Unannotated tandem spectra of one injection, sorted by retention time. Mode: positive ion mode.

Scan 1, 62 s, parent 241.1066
[133.085, 5];
[134.972, 4];
[136.951, 5];
[139.976, 5];
[162.972, 100];
[163.090, 4];
[164.971, 9];
[166.970, 5];
[174.983, 5];
[177.164, 5];
[180.982, 30];
[181.983, 9];
[190.928, 4];
[196.918, 5];
[198.926, 4]

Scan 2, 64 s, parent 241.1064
[134.981, 6];
[138.047, 8];
[162.908, 8];
[162.972, 100];
[163.974, 6];
[164.970, 10];
[165.025, 6];
[165.969, 6];
[173.080, 6];
[180.980, 28];
[182.975, 5];
[190.945, 5];
[195.025, 5];
[215.916, 5];
[221.216, 6];
[222.075, 6];
[233.012, 5];
[239.058, 5];
[239.089, 5]

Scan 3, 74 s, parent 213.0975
[97.992, 25];
[98.993, 8];
[106.999, 46];
[107.999, 7];
[110.943, 8];
[113.050, 9];
[116.004, 36];
[116.094, 7];
[117.000, 9];
[118.965, 10];
[123.944, 8];
[125.992, 11];
[134.977, 7];
[135.053, 7];
[137.001, 100];
[137.998, 25];
[146.006, 99];
[147.004, 10];
[147.050, 6];
[150.960, 7];
[174.013, 10];
[176.009, 19];
[177.008, 7];
[186.916, 8];
[186.954, 5];
[211.037, 7];
[211.138, 7]

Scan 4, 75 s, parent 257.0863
[95.085, 8];
[109.064, 6];
[126.953, 10];
[133.044, 9];
[134.956, 48];
[134.983, 9];
[136.948, 8];
[148.969, 6];
[150.947, 13];
[151.920, 6];
[162.971, 6];
[165.931, 6];
[167.933, 5];
[176.997, 7];
[177.952, 7];
[178.884, 7];
[178.944, 100];
[179.052, 7];
[179.955, 11];
[180.951, 6];
[189.165, 6];
[196.955, 19];
[197.967, 7];
[198.029, 9];
[198.951, 5];
[209.082, 7];
[212.961, 7];
[213.022, 6];
[220.211, 7];
[254.958, 5];
[255.082, 5]

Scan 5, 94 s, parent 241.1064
[86.065, 6];
[100.935, 6];
[134.976, 20];
[140.002, 7];
[141.016, 7];
[150.948, 8];
[158.952, 8];
[162.972, 100];
[163.986, 7];
[180.982, 23];
[188.973, 8];
[193.087, 6];
[197.989, 8];
[199.997, 7];
[203.992, 7];
[209.125, 8];
[239.123, 7]

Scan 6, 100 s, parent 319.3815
[108.909, 6];
[134.979, 6];
[135.975, 6];
[143.980, 7];
[162.972, 100];
[163.971, 10];
[164.967, 12];
[180.983, 36];
[182.985, 6];
[199.997, 6];
[212.094, 6];
[218.976, 6];
[223.126, 5];
[240.986, 45];
[253.090, 7];
[259.003, 6];
[260.995, 4];
[272.052, 5];
[290.018, 5];
[317.236, 4]

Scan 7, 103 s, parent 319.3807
[85.939, 7];
[116.964, 6];
[134.960, 7];
[137.002, 8];
[149.972, 5];
[154.922, 7];
[155.041, 7];
[162.972, 100];
[163.978, 14];
[164.968, 18];
[180.983, 46];
[182.990, 7];
[197.025, 6];
[198.998, 8];
[208.105, 8];
[211.969, 7];
[236.977, 6];
[240.986, 80];
[241.991, 7];
[242.997, 9];
[269.988, 6]

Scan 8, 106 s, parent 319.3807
[149.067, 4];
[149.967, 4];
[162.972, 100];
[163.973, 6];
[164.967, 9];
[176.974, 5];
[178.943, 5];
[180.984, 25];
[182.985, 4];
[220.918, 4];
[240.986, 65];
[242.981, 6];
[249.834, 5];
[258.998, 5];
[259.999, 4];
[317.216, 8]

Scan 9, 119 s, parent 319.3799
[113.981, 5];
[162.972, 100];
[163.970, 6];
[164.930, 6];
[164.968, 9];
[165.961, 6];
[175.144, 6];
[180.983, 37];
[181.977, 7];
[182.979, 8];
[184.995, 8];
[209.972, 8];
[223.061, 6];
[239.126, 6];
[240.772, 6];
[240.986, 48];
[241.988, 12];
[258.997, 13];
[260.975, 7];
[273.185, 7];
[279.113, 7];
[282.173, 7];
[293.924, 5];
[316.941, 8];
[317.201, 5]

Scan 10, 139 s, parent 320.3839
[66.958, 6];
[116.854, 7];
[141.946, 6];
[144.961, 7];
[146.951, 7];
[147.949, 7];
[162.972, 100];
[164.965, 7];
[180.983, 16];
[181.993, 7];
[188.028, 6];
[210.876, 6];
[240.984, 20];
[241.987, 7];
[242.990, 8];
[243.981, 12];
[251.119, 6];
[258.998, 7];
[260.998, 6];
[279.054, 10]

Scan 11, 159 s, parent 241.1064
[111.008, 7];
[116.970, 8];
[128.949, 5];
[134.979, 6];
[146.006, 8];
[147.113, 6];
[148.067, 6];
[159.907, 6];
[159.950, 6];
[162.934, 6];
[162.972, 100];
[163.052, 4];
[163.984, 8];
[164.964, 22];
[164.992, 7];
[166.049, 5];
[180.060, 6];
[180.982, 21];
[182.054, 7];
[182.977, 5];
[183.079, 5];
[183.998, 5];
[187.140, 6];
[187.993, 7];
[189.094, 5];
[193.082, 8];
[193.143, 7];
[195.028, 6];
[197.911, 4];
[198.993, 8];
[204.003, 11];
[208.956, 6];
[222.144, 5]

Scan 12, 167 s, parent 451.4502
[107.062, 10];
[126.071, 10];
[150.090, 100];
[150.115, 13];
[151.093, 18];
[155.006, 11];
[170.094, 14];
[195.077, 10];
[199.106, 36];
[215.112, 28];
[243.116, 13];
[256.147, 10];
[278.126, 10];
[293.945, 11];
[295.168, 12];
[309.129, 10];
[334.696, 10];
[342.966, 11];
[344.183, 12];
[348.686, 80];
[349.185, 17];
[349.695, 11];
[362.684, 18];
[363.184, 18];
[364.185, 11];
[365.185, 18];
[367.191, 11];
[371.903, 10];
[376.055, 10];
[409.093, 11];
[410.257, 13];
[435.159, 18];
[437.224, 11];
[437.739, 26];
[443.731, 13];
[449.178, 14]

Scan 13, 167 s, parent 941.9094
[107.964, 71];
[129.986, 77];
[172.121, 60];
[205.122, 64];
[237.115, 50];
[247.136, 53];
[317.132, 56];
[373.182, 51];
[378.184, 59];
[387.074, 53];
[387.166, 100];
[414.216, 53];
[561.248, 50];
[586.727, 50];
[599.203, 54];
[603.294, 41];
[661.296, 50];
[665.279, 50];
[688.315, 51];
[708.581, 67];
[744.328, 57];
[754.022, 53];
[825.389, 56];
[828.589, 63];
[842.377, 36];
[854.162, 74];
[867.496, 51];
[897.087, 50];
[905.408, 63];
[906.438, 63];
[923.402, 56];
[923.440, 64];
[924.408, 94];
[938.927, 61]

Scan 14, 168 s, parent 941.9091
[215.112, 39];
[313.078, 39];
[387.165, 45];
[428.177, 42];
[466.150, 50];
[467.186, 41];
[470.707, 49];
[479.201, 63];
[479.689, 41];
[487.144, 52];
[515.218, 40];
[536.931, 39];
[543.201, 39];
[558.561, 39];
[559.254, 82];
[562.235, 44];
[601.548, 44];
[609.215, 40];
[621.302, 40];
[641.057, 42];
[660.309, 100];
[690.061, 51];
[743.318, 43];
[744.334, 38];
[791.796, 50];
[796.377, 38];
[805.380, 47];
[823.226, 38];
[824.366, 58];
[846.012, 45];
[880.455, 43];
[897.469, 47];
[906.331, 44];
[923.423, 92];
[924.438, 65];
[938.942, 91]

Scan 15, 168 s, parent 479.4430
[120.878, 48];
[130.048, 52];
[136.047, 48];
[150.088, 83];
[152.937, 57];
[167.014, 54];
[173.080, 54];
[195.078, 52];
[198.208, 51];
[202.087, 69];
[247.074, 52];
[257.078, 47];
[266.108, 70];
[295.079, 54];
[308.130, 51];
[309.122, 60];
[319.124, 56];
[325.148, 48];
[338.929, 52];
[341.134, 58];
[344.099, 56];
[382.204, 52];
[385.662, 52];
[389.666, 52];
[398.681, 49];
[406.670, 51];
[411.677, 59];
[412.133, 79];
[417.096, 52];
[421.133, 54];
[470.190, 55];
[472.217, 100];
[472.710, 51];
[473.712, 64];
[475.359, 53];
[476.726, 53]

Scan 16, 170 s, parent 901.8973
[51.030, 17];
[134.060, 18];
[150.090, 100];
[151.095, 15];
[199.108, 41];
[215.115, 99];
[216.117, 33];
[226.078, 18];
[243.110, 89];
[249.158, 17];
[268.199, 19];
[277.156, 21];
[278.114, 15];
[293.131, 17];
[295.162, 24];
[298.154, 22];
[308.122, 29];
[326.147, 26];
[365.182, 45];
[420.194, 97];
[421.189, 39];
[434.214, 16];
[437.174, 16];
[446.153, 16];
[477.717, 18];
[489.061, 17];
[503.231, 21];
[537.263, 30];
[538.282, 23];
[610.365, 19];
[643.119, 19];
[665.733, 20];
[703.333, 57];
[704.349, 26];
[707.536, 18];
[869.220, 16]

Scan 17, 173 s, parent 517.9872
[62.046, 5];
[150.089, 20];
[151.091, 6];
[195.074, 6];
[199.105, 21];
[209.129, 8];
[258.134, 6];
[259.091, 5];
[264.131, 5];
[265.022, 5];
[308.122, 11];
[309.126, 5];
[332.119, 5];
[333.113, 8];
[403.119, 6];
[406.666, 7];
[470.185, 5];
[470.694, 9];
[478.962, 6];
[479.205, 100];
[479.315, 6];
[479.707, 67];
[480.214, 32];
[480.705, 5];
[481.211, 8];
[481.703, 7];
[493.196, 8];
[497.227, 5];
[502.734, 10];
[503.737, 9];
[504.237, 5];
[509.721, 9];
[510.227, 5];
[512.696, 5];
[514.750, 10];
[515.263, 8]

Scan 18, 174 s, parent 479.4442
[121.992, 21];
[134.060, 20];
[150.090, 78];
[151.094, 57];
[164.823, 20];
[174.092, 24];
[191.115, 26];
[236.099, 19];
[236.224, 19];
[258.102, 35];
[295.115, 25];
[308.125, 100];
[309.119, 21];
[314.117, 19];
[318.129, 36];
[323.067, 19];
[338.114, 23];
[342.086, 21];
[350.107, 30];
[355.138, 27];
[362.793, 21];
[364.148, 31];
[371.140, 19];
[375.129, 29];
[378.827, 19];
[380.152, 25];
[398.661, 20];
[401.235, 19];
[402.143, 22];
[403.126, 34];
[420.696, 19];
[421.143, 22];
[463.146, 22];
[463.205, 31];
[471.209, 39];
[472.209, 38]

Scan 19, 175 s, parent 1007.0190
[183.033, 9];
[198.062, 10];
[200.066, 17];
[209.125, 12];
[226.144, 10];
[245.014, 10];
[264.132, 11];
[366.109, 9];
[403.246, 10];
[421.206, 10];
[434.179, 21];
[459.059, 9];
[479.216, 19];
[516.239, 10];
[556.319, 11];
[559.247, 9];
[575.223, 13];
[603.277, 10];
[674.282, 15];
[676.299, 14];
[698.170, 13];
[759.284, 13];
[765.316, 14];
[941.441, 78];
[942.441, 23];
[943.447, 12];
[946.397, 10];
[957.396, 17];
[958.085, 10];
[958.392, 27];
[963.423, 100];
[964.434, 53];
[988.494, 29];
[989.507, 17];
[990.522, 11];
[1004.414, 11]

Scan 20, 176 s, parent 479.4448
[136.109, 25];
[150.090, 100];
[151.093, 45];
[152.111, 23];
[164.104, 31];
[174.083, 24];
[195.076, 26];
[211.085, 29];
[219.093, 24];
[224.066, 26];
[245.090, 37];
[255.080, 45];
[263.137, 24];
[290.120, 27];
[308.126, 59];
[318.126, 67];
[319.126, 27];
[320.096, 34];
[337.837, 27];
[363.806, 27];
[364.135, 42];
[402.204, 39];
[403.125, 29];
[408.131, 24];
[421.129, 26];
[429.689, 33];
[435.180, 32];
[465.138, 27];
[470.190, 24];
[472.717, 25]

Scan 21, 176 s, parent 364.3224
[121.094, 39];
[128.103, 44];
[164.075, 54];
[169.085, 43];
[171.102, 50];
[173.064, 44];
[178.068, 38];
[185.068, 41];
[192.063, 44];
[204.080, 40];
[206.046, 47];
[214.045, 40];
[214.987, 40];
[218.093, 38];
[227.112, 46];
[238.108, 40];
[244.016, 100];
[247.049, 41];
[264.073, 46];
[285.117, 46];
[289.084, 37];
[290.059, 40];
[293.151, 38];
[300.090, 41];
[321.124, 36];
[331.080, 52];
[337.837, 44];
[342.078, 44];
[344.153, 41];
[358.137, 93];
[362.230, 52]

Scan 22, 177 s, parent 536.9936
[178.100, 30];
[199.103, 85];
[200.115, 29];
[203.061, 29];
[206.084, 30];
[215.130, 32];
[226.129, 30];
[233.094, 28];
[242.020, 50];
[244.014, 100];
[251.111, 29];
[272.004, 28];
[282.083, 30];
[335.064, 28];
[337.059, 28];
[381.220, 30];
[387.195, 34];
[404.190, 31];
[435.168, 30];
[472.279, 29];
[479.208, 50];
[480.135, 41];
[487.702, 31];
[503.216, 28];
[504.735, 30];
[511.240, 35];
[514.707, 27];
[516.737, 30];
[517.734, 28];
[524.282, 27];
[525.238, 34];
[527.721, 28];
[528.213, 39];
[528.726, 41];
[529.391, 28];
[534.283, 31]

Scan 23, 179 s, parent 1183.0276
[140.832, 28];
[158.093, 28];
[181.130, 46];
[199.106, 25];
[238.109, 26];
[242.024, 31];
[348.156, 27];
[368.069, 25];
[420.182, 28];
[479.203, 59];
[479.697, 84];
[480.150, 28];
[504.243, 25];
[515.114, 26];
[703.349, 25];
[901.448, 48];
[902.465, 32];
[920.459, 25];
[939.406, 28];
[941.446, 71];
[957.424, 45];
[1007.474, 25];
[1086.529, 40];
[1102.472, 37];
[1103.483, 27];
[1135.469, 33];
[1144.269, 28];
[1160.480, 47];
[1161.488, 76];
[1162.497, 52];
[1163.484, 27];
[1177.489, 29];
[1178.500, 74];
[1179.487, 100];
[1180.501, 49];
[1181.494, 37]

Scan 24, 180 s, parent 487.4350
[150.090, 100];
[180.108, 32];
[199.106, 39];
[207.102, 36];
[216.059, 30];
[219.067, 28];
[228.000, 55];
[229.064, 31];
[231.045, 34];
[250.020, 28];
[259.042, 53];
[281.102, 29];
[283.110, 31];
[284.065, 41];
[297.120, 28];
[308.126, 49];
[317.104, 31];
[348.685, 28];
[364.136, 51];
[368.065, 40];
[372.096, 30];
[373.721, 31];
[392.117, 28];
[410.116, 31];
[412.149, 31];
[413.289, 40];
[417.190, 30];
[420.144, 41];
[443.171, 34];
[451.227, 28];
[464.189, 30];
[470.288, 37];
[472.150, 39];
[478.180, 41];
[478.680, 40];
[485.188, 31]

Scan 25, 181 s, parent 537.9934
[195.072, 40];
[199.104, 56];
[242.015, 60];
[244.013, 65];
[251.097, 34];
[281.152, 35];
[282.142, 34];
[283.141, 50];
[348.693, 44];
[379.199, 31];
[438.239, 33];
[462.198, 30];
[479.196, 42];
[510.289, 35];
[516.239, 33];
[518.158, 46];
[519.259, 30];
[521.196, 41];
[525.751, 46];
[526.231, 44];
[526.751, 37];
[527.713, 53];
[528.716, 100];
[529.220, 49];
[529.712, 42];
[530.132, 43];
[530.735, 48];
[531.136, 33];
[531.254, 51];
[531.741, 45];
[532.241, 45];
[534.266, 35];
[535.235, 34];
[535.880, 31];
[536.162, 34];
[536.308, 37]

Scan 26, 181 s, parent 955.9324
[183.084, 39];
[199.113, 68];
[230.000, 56];
[237.964, 41];
[349.198, 41];
[384.144, 41];
[387.159, 42];
[427.177, 57];
[454.146, 45];
[458.160, 40];
[479.207, 54];
[488.295, 43];
[494.714, 50];
[496.698, 44];
[502.226, 43];
[545.708, 53];
[558.815, 44];
[604.123, 40];
[669.286, 44];
[698.375, 42];
[708.275, 40];
[737.180, 40];
[802.323, 46];
[802.469, 42];
[824.355, 43];
[840.327, 44];
[841.504, 40];
[866.752, 43];
[882.836, 42];
[911.700, 44];
[937.378, 55];
[937.435, 100];
[938.936, 40];
[941.395, 52];
[953.982, 43];
[954.283, 44]

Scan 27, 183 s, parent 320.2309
[88.074, 8];
[129.070, 8];
[139.111, 7];
[141.051, 7];
[143.085, 7];
[147.117, 7];
[162.970, 100];
[164.967, 9];
[172.991, 7];
[175.133, 8];
[179.044, 8];
[180.981, 27];
[185.129, 9];
[190.017, 9];
[195.113, 10];
[204.146, 11];
[208.007, 8];
[211.110, 9];
[215.115, 9];
[231.090, 10];
[234.911, 8];
[237.106, 7];
[240.106, 8];
[240.985, 83];
[241.104, 10];
[242.104, 8];
[242.997, 8];
[259.012, 9];
[259.105, 13];
[276.054, 8];
[282.110, 7];
[284.089, 13];
[291.059, 7];
[292.068, 8];
[318.058, 16];
[318.102, 8]

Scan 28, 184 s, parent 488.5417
[80.088, 37];
[111.094, 41];
[120.083, 38];
[130.045, 36];
[133.101, 38];
[143.084, 40];
[158.078, 38];
[186.123, 36];
[200.978, 40];
[215.117, 38];
[216.056, 43];
[230.996, 38];
[235.106, 45];
[237.995, 35];
[247.105, 36];
[250.076, 47];
[263.121, 44];
[264.125, 36];
[271.025, 36];
[275.007, 36];
[297.119, 36];
[299.136, 43];
[348.683, 58];
[361.052, 40];
[368.175, 39];
[393.055, 38];
[403.114, 36];
[413.263, 94];
[428.198, 39];
[430.172, 39];
[466.245, 43];
[470.289, 100];
[478.683, 36];
[485.191, 78];
[486.204, 36];
[486.709, 37]

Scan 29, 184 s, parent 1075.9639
[111.052, 16];
[120.079, 17];
[162.096, 22];
[171.112, 17];
[209.134, 17];
[227.091, 19];
[244.112, 21];
[271.058, 17];
[296.174, 16];
[359.118, 17];
[404.186, 16];
[420.215, 27];
[454.140, 16];
[462.078, 18];
[483.234, 17];
[546.203, 20];
[575.594, 18];
[622.021, 19];
[644.027, 17];
[677.179, 16];
[705.063, 17];
[743.237, 17];
[783.853, 16];
[942.444, 17];
[947.607, 18];
[957.340, 17];
[981.388, 16];
[985.738, 17];
[997.052, 16];
[1030.416, 20];
[1033.451, 19];
[1058.385, 24];
[1069.748, 20];
[1072.477, 23];
[1073.432, 100];
[1074.429, 92]

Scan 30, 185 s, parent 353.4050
[129.067, 28];
[131.048, 28];
[145.095, 27];
[149.135, 32];
[151.031, 26];
[153.040, 26];
[160.973, 35];
[163.073, 32];
[167.060, 27];
[167.084, 58];
[169.127, 28];
[171.065, 40];
[173.041, 28];
[206.012, 24];
[207.116, 32];
[217.104, 31];
[220.102, 26];
[226.081, 27];
[228.114, 51];
[231.099, 24];
[232.083, 30];
[240.111, 32];
[240.991, 30];
[251.024, 26];
[275.138, 27];
[276.107, 31];
[287.192, 25];
[301.173, 26];
[310.159, 28];
[318.161, 33];
[319.073, 28];
[320.052, 25];
[334.081, 28];
[335.100, 27];
[351.049, 40];
[351.211, 100]

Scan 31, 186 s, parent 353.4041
[56.025, 15];
[89.887, 17];
[105.066, 15];
[108.965, 19];
[116.062, 14];
[130.075, 16];
[131.089, 19];
[133.101, 15];
[136.976, 15];
[152.072, 15];
[157.963, 15];
[159.075, 17];
[165.125, 14];
[169.104, 16];
[174.098, 16];
[179.082, 14];
[196.074, 14];
[208.111, 18];
[216.062, 15];
[227.982, 16];
[236.087, 15];
[253.160, 15];
[258.112, 29];
[269.096, 15];
[270.080, 18];
[273.149, 17];
[274.084, 15];
[275.140, 14];
[302.096, 15];
[302.155, 18];
[318.157, 14];
[320.073, 27];
[330.133, 14];
[335.119, 16];
[335.218, 14];
[351.213, 100]

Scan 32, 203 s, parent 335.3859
[96.064, 21];
[105.068, 19];
[125.012, 19];
[129.067, 30];
[133.097, 18];
[158.091, 17];
[159.078, 20];
[173.141, 25];
[179.970, 25];
[185.125, 18];
[193.093, 19];
[197.973, 38];
[199.106, 19];
[203.172, 20];
[209.995, 19];
[215.092, 21];
[223.138, 20];
[229.074, 17];
[242.262, 17];
[247.058, 17];
[247.205, 20];
[255.184, 19];
[256.182, 71];
[256.246, 17];
[257.192, 24];
[257.971, 45];
[258.963, 17];
[259.137, 17];
[264.080, 18];
[285.069, 23];
[299.197, 18];
[300.127, 19];
[306.201, 17];
[306.860, 17];
[317.206, 100];
[333.164, 43]

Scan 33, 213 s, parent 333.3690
[78.935, 45];
[93.067, 91];
[96.912, 46];
[123.042, 54];
[125.059, 69];
[136.118, 46];
[143.060, 44];
[147.113, 45];
[171.081, 47];
[171.099, 53];
[178.942, 81];
[178.962, 52];
[179.973, 95];
[180.143, 45];
[188.118, 54];
[195.114, 55];
[199.115, 53];
[199.997, 51];
[207.114, 61];
[213.127, 47];
[218.111, 45];
[221.024, 51];
[222.197, 61];
[241.062, 45];
[249.168, 44];
[257.184, 46];
[257.978, 100];
[258.279, 55];
[261.043, 66];
[275.129, 46];
[277.229, 58];
[289.182, 46];
[315.194, 62];
[320.764, 49];
[331.154, 82];
[331.188, 72]

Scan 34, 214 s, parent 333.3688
[46.961, 36];
[95.085, 58];
[101.949, 47];
[105.073, 41];
[118.995, 38];
[119.080, 41];
[129.042, 40];
[129.069, 39];
[131.000, 43];
[134.955, 60];
[135.115, 74];
[137.963, 38];
[143.093, 37];
[145.100, 42];
[148.969, 41];
[159.118, 42];
[161.096, 45];
[171.084, 58];
[189.083, 38];
[202.127, 43];
[210.942, 37];
[216.972, 38];
[225.125, 38];
[239.105, 38];
[239.936, 44];
[243.109, 46];
[243.137, 38];
[256.184, 67];
[256.954, 41];
[257.975, 59];
[275.981, 41];
[277.114, 49];
[279.343, 39];
[315.155, 41];
[331.117, 100];
[331.186, 44]

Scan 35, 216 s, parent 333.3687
[58.047, 61];
[108.053, 60];
[119.084, 57];
[132.952, 47];
[141.009, 63];
[145.107, 54];
[147.089, 54];
[151.070, 55];
[153.151, 61];
[159.070, 49];
[168.106, 60];
[168.959, 51];
[172.077, 56];
[181.119, 47];
[183.047, 62];
[183.804, 59];
[194.073, 47];
[196.085, 48];
[201.135, 52];
[205.094, 54];
[212.990, 63];
[216.102, 49];
[223.115, 47];
[224.120, 48];
[236.075, 52];
[252.170, 71];
[253.103, 55];
[254.130, 48];
[256.125, 55];
[256.183, 54];
[256.956, 98];
[271.137, 91];
[295.196, 56];
[297.195, 76];
[315.183, 59];
[331.188, 100]

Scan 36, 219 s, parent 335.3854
[101.949, 14];
[141.047, 10];
[143.079, 12];
[148.969, 10];
[154.934, 10];
[159.080, 10];
[161.107, 10];
[163.887, 10];
[172.116, 10];
[173.083, 14];
[178.008, 10];
[179.964, 13];
[191.099, 10];
[193.099, 14];
[225.039, 12];
[232.059, 11];
[233.158, 14];
[250.183, 10];
[255.149, 10];
[255.193, 11];
[257.094, 12];
[257.979, 16];
[258.286, 11];
[259.278, 10];
[259.967, 10];
[269.149, 10];
[275.984, 12];
[276.117, 11];
[280.895, 10];
[298.163, 10];
[299.209, 11];
[313.071, 11];
[317.208, 16];
[331.197, 10];
[333.158, 10];
[333.203, 100]

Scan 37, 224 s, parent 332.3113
[95.082, 19];
[97.100, 22];
[98.036, 31];
[100.995, 23];
[103.055, 24];
[105.071, 54];
[106.048, 19];
[121.062, 23];
[121.099, 20];
[131.081, 22];
[134.956, 31];
[135.071, 23];
[145.076, 22];
[149.052, 24];
[149.093, 23];
[152.974, 20];
[173.130, 29];
[175.111, 32];
[177.050, 29];
[199.145, 19];
[207.136, 21];
[213.165, 22];
[214.171, 26];
[241.143, 21];
[252.173, 19];
[257.056, 27];
[274.193, 20];
[276.123, 30];
[278.227, 25];
[279.054, 22];
[286.175, 20];
[289.175, 20];
[293.318, 19];
[295.267, 22];
[323.074, 25];
[330.138, 100]

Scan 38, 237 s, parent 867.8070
[152.952, 4];
[194.048, 4];
[256.093, 5];
[261.899, 4];
[296.688, 4];
[337.191, 4];
[373.190, 5];
[392.097, 5];
[437.192, 24];
[438.200, 6];
[439.214, 5];
[449.201, 4];
[452.128, 5];
[453.165, 100];
[453.272, 4];
[454.169, 39];
[455.170, 10];
[456.160, 8];
[457.103, 5];
[457.181, 7];
[483.007, 4];
[567.256, 4];
[568.252, 4];
[656.341, 4];
[751.418, 6]

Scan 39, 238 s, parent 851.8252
[437.193, 100];
[438.194, 27];
[439.199, 12]

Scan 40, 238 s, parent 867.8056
[123.036, 6];
[128.952, 7];
[195.094, 6];
[198.982, 7];
[205.884, 5];
[224.916, 9];
[244.015, 6];
[259.127, 6];
[305.095, 6];
[305.245, 6];
[341.170, 6];
[359.168, 7];
[371.175, 6];
[379.245, 6];
[412.723, 6];
[424.148, 6];
[433.153, 6];
[437.191, 26];
[438.199, 6];
[439.193, 6];
[453.166, 100];
[454.170, 28];
[455.166, 21];
[456.168, 9];
[474.102, 5];
[586.221, 6];
[615.236, 5];
[623.193, 6];
[631.236, 5];
[645.038, 7];
[770.906, 5];
[822.210, 6];
[827.891, 5];
[853.197, 5]

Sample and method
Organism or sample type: Cyanobacteria
Acquired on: maXis
Preparation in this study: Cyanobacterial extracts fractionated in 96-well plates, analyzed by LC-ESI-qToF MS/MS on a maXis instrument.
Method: LC-ESI-qToF MS/MS, maXis
Project: Cyanobacteria
